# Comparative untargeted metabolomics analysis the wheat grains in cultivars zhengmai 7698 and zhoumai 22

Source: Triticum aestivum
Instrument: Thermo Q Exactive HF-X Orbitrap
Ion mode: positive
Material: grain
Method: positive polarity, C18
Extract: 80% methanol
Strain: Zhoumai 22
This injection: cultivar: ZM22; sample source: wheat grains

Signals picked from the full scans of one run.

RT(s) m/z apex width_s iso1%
31 191.0005 1.9e8 1 -
31 262.9165 1.5e8 1 4
31 193.0163 6.2e7 1 -
31 205.9882 3.7e7 1 -
31 179.0005 3.6e7 1 -
31 192.0088 3.1e7 1 -
31 295.9282 3.0e7 1 -
31 294.9428 4.5e7 1 -
31 149.0124 2.9e8 2 4
31 143.0341 3.1e7 9 7
32 134.9967 7.3e7 3 -
34 163.9768 6.0e7 36 4
63 149.9611 2.9e7 4 2
67 101.0088 6.6e7 2 -
68 159.0503 7.9e7 4 3
68 153.9671 3.1e7 6 2
68 145.0346 2.1e8 5 4
68 119.0191 2.0e8 5 3
68 218.9837 1.2e8 4 25
68 133.0346 9.1e7 5 4
68 232.9994 5.8e7 4 25
68 132.9983 5.4e7 5 3
68 147.0502 5.0e7 5 3
68 127.0242 4.8e7 5 4
68 105.0037 3.9e7 5 -
68 147.0139 3.0e7 5 3
68 120.0200 3.0e7 5 10
71 127.1231 1.0e8 4 8
71 147.1128 7.0e7 3 7
71 130.0864 4.5e7 3 6
73 320.8662 4.0e7 3 15
74 274.8733 4.5e7 3 4
74 526.7576 4.4e7 3 6
74 290.8471 4.2e8 3 4
74 122.9247 2.1e8 3 1
74 542.7313 1.9e8 3 8
74 206.8860 1.3e8 3 2
74 458.7698 1.2e8 3 6
74 374.8086 4.2e7 3 5
74 626.6927 3.3e7 3 7
